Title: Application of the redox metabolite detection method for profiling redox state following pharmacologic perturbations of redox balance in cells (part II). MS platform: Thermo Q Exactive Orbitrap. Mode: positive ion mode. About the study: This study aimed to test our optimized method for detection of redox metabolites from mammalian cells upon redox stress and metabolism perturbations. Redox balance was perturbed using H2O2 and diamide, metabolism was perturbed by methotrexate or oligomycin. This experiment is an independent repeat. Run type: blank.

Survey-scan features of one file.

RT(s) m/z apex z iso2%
561 130.159 1.3e6 - -
561 124.041 9.0e4 - -
564 159.168 4.9e4 - -
566 310.310 5.0e4 - -
566 263.146 4.7e4 - -
570 167.034 6.5e4 - -
570 272.971 4.8e4 - -
570 270.022 4.6e4 - -
570 253.179 4.4e4 - -
572 128.953 8.9e5 - -
572 125.038 1.1e5 - -
574 119.085 1.0e5 - -
574 447.346 4.6e4 - -
579 149.023 6.7e5 1 -
579 146.171 7.6e4 - -
579 184.073 7.2e4 - -
579 146.159 7.0e4 - -
581 290.969 5.0e4 - -
581 149.059 4.7e4 - -
583 257.152 4.6e4 - -
585 170.128 6.4e4 - -
585 212.105 5.3e4 - -
588 100.024 9.0e4 - -
588 212.084 4.7e4 - -
590 74.096 3.4e6 - -
590 146.159 8.3e4 - -
590 302.924 4.8e4 - -
590 226.137 4.5e4 - -
596 124.087 1.1e6 - -
601 123.040 6.9e5 1 -
601 261.242 4.5e4 - -
603 260.911 1.2e5 - -
603 154.947 9.4e4 - -
603 119.085 9.4e4 - -
603 244.934 8.2e4 - -
603 155.982 7.7e4 - -
603 225.020 5.6e4 - -
605 181.030 9.7e4 - -
609 146.165 1.2e7 - -
609 118.086 2.3e6 - -
609 130.159 9.4e5 - -
609 158.165 4.4e5 - -
609 112.112 3.8e5 - -
609 119.085 9.6e4 - -
609 212.105 5.8e4 - -
612 129.138 1.7e6 - -
612 164.067 1.8e5 - -
612 96.957 7.2e4 - -
612 684.200 4.8e4 - -
612 222.952 4.5e4 - -
614 128.953 8.9e5 - -
614 195.974 1.0e5 - -
614 146.159 6.8e4 - -
614 300.904 5.6e4 - -
616 350.898 4.6e4 - -
618 146.171 6.7e4 - -
618 160.181 4.4e4 - -
625 146.159 7.9e4 - -
627 141.051 1.0e5 - -
627 438.378 4.4e4 - -
629 74.096 3.1e6 - -
629 128.953 8.8e5 - -
629 82.014 2.1e5 - -
629 219.989 9.1e4 - -
629 124.041 8.9e4 - -
629 212.105 4.6e4 - -
629 221.023 4.5e4 - -
629 236.953 4.4e4 - -
631 130.159 7.8e5 - -
631 146.159 8.0e4 - -
631 188.941 7.2e4 - -
638 197.008 9.2e4 - -
638 261.945 6.4e4 - -
640 124.041 8.9e4 - -
642 166.064 4.4e4 - -
644 193.143 5.4e4 - -
647 284.926 7.0e4 - -
647 146.171 6.9e4 - -
647 178.962 5.9e4 - -
651 146.171 6.5e4 - -
653 212.105 4.4e4 - -
655 119.085 1.1e5 - -
655 230.174 4.5e4 - -
658 187.944 5.4e4 - -
658 265.179 4.6e4 - -
660 139.018 1.1e5 - -
660 384.402 5.4e4 - -
662 74.096 3.0e6 - -
662 220.919 1.6e5 - -
662 132.102 4.9e4 - -
662 203.955 4.8e4 - -
662 344.227 4.5e4 - -
664 146.159 8.1e4 - -
664 212.084 4.9e4 - -
666 146.159 8.5e4 - -
666 318.901 4.9e4 - -
666 170.117 4.3e4 - -
673 128.953 8.5e5 - -
675 447.346 4.7e4 - -
677 114.955 6.4e4 - -
677 146.171 4.9e4 - -
684 146.159 6.2e4 - -
684 212.105 4.5e4 - -
686 124.041 7.5e4 - -
686 212.084 4.3e4 - -
688 244.902 4.4e4 - -
690 122.006 1.5e5 - -
690 119.085 1.1e5 - -
693 212.105 6.0e4 - -
699 118.086 2.3e6 - -
699 130.159 6.6e5 - -
699 146.159 6.3e4 - -
701 124.041 7.6e4 - -
715 124.043 5.8e4 - -
719 124.041 6.6e4 - -
719 212.084 4.2e4 - -
721 146.159 5.1e4 - -
726 164.920 1.9e5 - -
726 224.979 1.2e5 - -
726 222.911 8.4e4 - -
726 223.945 8.0e4 - -
726 124.041 7.0e4 - -
728 202.997 7.1e4 - -
728 244.023 4.9e4 - -
730 142.938 1.2e5 - -
730 204.913 5.8e4 - -
736 145.170 4.7e4 - -
739 146.165 1.0e7 - -
739 118.086 2.3e6 - -
741 212.105 5.6e4 - -
743 128.953 7.6e5 - -
750 129.138 1.3e6 - -
750 130.159 6.6e5 - -
750 146.159 5.7e4 - -
750 365.206 4.3e4 - -
752 124.041 6.7e4 - -
752 285.199 5.7e4 - -
752 177.054 4.4e4 - -
754 358.232 5.1e4 - -
756 146.159 6.4e4 - -
765 124.041 6.7e4 - -
767 129.138 1.3e6 - -
767 128.953 7.7e5 - -
767 130.159 6.7e5 - -
767 488.357 4.6e4 - -
771 236.897 5.8e4 - -
776 124.041 6.0e4 - -
778 213.159 4.3e4 - -
787 146.159 5.2e4 - -
787 124.041 5.0e4 - -
789 128.953 7.2e5 - -
800 274.910 4.7e4 - -
802 123.040 5.0e5 1 -
804 74.096 2.3e6 - -
804 146.159 6.0e4 - -
804 247.164 4.5e4 - -
807 118.086 2.5e6 - -
807 212.105 5.4e4 - -
807 187.944 5.0e4 - -
813 124.041 5.9e4 - -
815 119.085 1.1e5 - -
820 124.041 5.4e4 - -
820 90.091 4.4e4 - -
820 213.094 4.2e4 - -
822 277.179 4.4e4 - -
824 146.171 5.2e4 - -
837 124.087 7.0e5 - -
837 212.084 5.6e4 - -
839 171.112 1.0e6 - -
839 223.954 6.9e4 - -
839 146.159 6.4e4 - -
839 146.171 5.6e4 - -
839 372.065 4.8e4 - -
839 113.115 4.6e4 - -
839 261.242 4.6e4 - -
842 125.096 4.4e4 - -
844 128.953 7.9e5 - -
846 447.346 4.3e4 - -
848 118.086 2.0e6 - -
850 124.041 6.0e4 - -
850 172.096 4.9e4 - -
853 244.902 4.9e4 - -
857 118.086 2.2e6 - -
857 175.119 5.9e4 - -
857 212.105 5.3e4 - -
857 212.084 5.1e4 - -
861 146.171 5.2e4 - -
861 310.309 4.9e4 - -
866 119.085 1.1e5 - -
866 201.972 6.6e4 - -
866 171.099 5.4e4 - -
866 124.041 4.9e4 - -
868 146.160 4.6e4 - -
870 684.200 4.3e4 - -
870 261.120 4.3e4 - -
872 250.187 4.3e4 - -
874 128.953 7.7e5 - -
877 212.105 5.1e4 - -
877 198.905 4.9e4 - -
877 238.897 4.2e4 - -
879 118.086 2.3e6 - -
879 130.159 5.3e5 - -
879 153.050 4.8e4 - -
881 124.041 5.8e4 - -
881 142.086 4.2e4 - -
883 146.165 9.0e6 - -
885 200.183 5.0e4 - -
890 146.159 5.8e4 - -
892 212.104 4.4e4 - -
896 218.984 5.0e4 - -
896 113.107 4.5e4 - -
901 178.122 4.4e4 - -
903 212.105 5.3e4 - -
903 146.171 5.2e4 - -
905 128.953 6.9e5 - -
905 124.087 6.8e5 - -
905 130.933 4.8e4 - -
914 118.086 2.1e6 - -
918 222.920 6.7e4 - -
918 149.059 4.6e4 - -
920 146.159 5.4e4 - -
920 177.148 4.4e4 - -
936 203.006 9.3e4 - -
938 128.953 6.6e5 - -
938 124.041 5.5e4 - -
940 128.107 4.2e4 - -
947 212.105 4.2e4 - -
953 119.085 1.2e5 - -
955 124.087 6.3e5 - -
960 212.105 5.3e4 - -
960 146.171 5.1e4 - -
962 172.096 4.9e4 - -
964 212.084 4.7e4 - -
966 118.086 2.3e6 - -
966 113.107 4.3e4 - -
969 290.268 4.7e4 - -
969 124.041 4.5e4 - -
971 146.159 5.8e4 - -
982 146.165 9.2e6 - -
982 74.096 3.5e6 - -
982 171.112 1.0e6 - -
982 100.039 5.9e4 - -
982 90.091 5.5e4 - -
982 155.118 4.7e4 - -
988 118.086 2.4e6 - -
988 149.023 4.2e5 - -
988 124.041 4.8e4 - -
991 128.953 6.1e5 - -
991 374.902 6.1e4 - -
991 146.171 4.5e4 - -
999 297.959 6.4e4 - -
1001 119.085 1.2e5 - -
1008 118.086 1.9e6 - -
1008 212.084 4.5e4 - -
1010 124.041 5.6e4 - -
1010 217.950 5.3e4 - -
1010 300.644 4.9e4 - -
1010 213.094 4.3e4 - -
1012 119.085 1.1e5 - -
1012 171.099 5.4e4 - -
1012 146.159 4.7e4 - -
1023 146.165 7.1e6 - -
1023 212.105 4.9e4 - -
1026 124.087 5.4e5 - -
1026 233.967 4.8e4 - -
1028 259.962 4.3e4 - -
1032 146.165 7.9e6 1 -
1034 212.105 5.3e4 - -
1036 128.953 6.2e5 - -
1036 273.959 6.0e4 - -
1036 179.990 4.8e4 - -
1041 212.084 4.9e4 - -
1045 198.001 8.8e4 - -
1045 146.171 4.9e4 - -
1054 119.085 1.1e5 - -
1056 124.087 5.1e5 - -
1056 250.187 4.9e4 - -
1058 274.943 6.2e4 - -
1067 124.087 5.2e5 - -
1067 197.016 7.2e4 - -
1069 119.085 1.1e5 - -
1069 219.982 5.7e4 - -
1072 128.953 7.3e5 - -
1072 212.084 4.8e4 - -
1074 257.152 4.5e4 - -
1074 611.182 4.2e4 - -
1076 146.165 8.3e6 - -
1076 118.086 2.2e6 - -
1078 203.993 5.2e4 - -
1085 128.953 9.5e5 - -
1091 124.041 4.3e4 - -
1096 128.953 1.1e6 - -
1096 296.925 1.3e5 - -
1098 146.171 4.3e4 - -
1102 181.939 5.3e4 - -
1107 118.086 1.9e6 - -
1107 128.953 1.2e6 - -
1109 127.075 4.3e4 - -
1113 212.105 4.6e4 - -
1113 212.084 4.3e4 - -
1115 146.165 8.2e6 - -
1118 300.644 4.7e4 - -
1120 128.953 1.4e6 - -
1126 124.087 4.9e5 - -
1126 146.159 4.8e4 - -
1128 128.953 1.6e6 - -
1144 582.271 1.0e5 - -
1146 146.165 9.6e6 - -
1146 128.953 3.7e6 - -
1146 74.096 2.6e6 - -
1146 268.893 2.0e5 - -
1146 186.912 1.3e5 - -
1146 464.843 1.1e5 - -
1146 530.813 7.9e4 - -
1146 206.943 7.1e4 - -
1146 570.808 6.6e4 - -
1146 378.904 5.4e4 - -
1148 380.873 3.0e5 - -
1148 374.856 1.5e5 - -
1148 318.899 1.4e5 - -
1148 226.904 1.0e5 - -
1148 208.938 9.7e4 - -
1148 378.878 7.8e4 - -
1148 636.776 5.3e4 - -
1148 508.845 4.9e4 - -
1148 586.784 4.7e4 - -
1148 358.891 4.4e4 - -
1150 234.917 1.2e6 1 -
1150 274.909 8.5e5 - -
1150 340.881 5.0e5 - -
1150 168.946 4.9e5 - -
1150 226.936 2.6e5 - -
1150 292.907 2.2e5 1 -
1150 446.845 2.2e5 - -
1150 308.885 1.8e5 - -
1150 486.838 1.2e5 - -
1150 414.849 9.8e4 - -
1150 552.810 9.6e4 - -
1150 286.927 9.2e4 - -
1150 424.863 9.1e4 - -
1150 546.792 8.5e4 - -
1150 296.917 8.5e4 - -
1150 266.896 8.0e4 - -
1150 480.820 6.1e4 - -
1150 129.957 4.4e4 - -
1150 444.850 4.4e4 - -
1153 180.964 1.8e5 - -
1153 358.879 1.6e5 - -
1153 398.871 1.3e5 - -
1153 484.894 1.2e5 - -
1153 402.881 1.0e5 - -
1153 252.928 5.7e4 - -
1153 242.914 5.3e4 - -
1153 312.906 5.2e4 - -
1153 332.868 5.2e4 - -
1153 652.755 4.9e4 - -
1153 162.953 4.8e4 - -
1155 316.187 8.4e4 - -
1159 306.901 5.9e4 - -
1161 118.086 2.4e6 - -
1164 119.085 1.3e5 - -
1164 146.159 5.5e4 - -
1166 140.971 2.4e5 - -
1166 284.919 4.7e4 - -
1170 124.087 4.3e5 - -
1172 146.165 7.9e6 - -
1172 74.096 2.7e6 - -
1185 119.085 1.2e5 - -
1190 118.086 1.7e6 - -
1190 250.891 5.3e4 - -
1192 184.920 4.3e4 - -
1194 119.085 1.1e5 - -
1194 146.159 4.5e4 - -
1207 146.165 7.2e6 - -
1207 74.096 2.5e6 - -
1207 118.086 1.9e6 - -
1207 212.084 4.4e4 - -
1212 128.953 1.1e6 - -
1223 124.087 4.1e5 - -
1223 119.085 1.2e5 - -
1225 146.159 4.7e4 - -
1234 128.953 9.5e5 - -
1238 118.086 1.9e6 - -
1249 128.953 8.5e5 - -
1251 146.165 6.1e6 - -
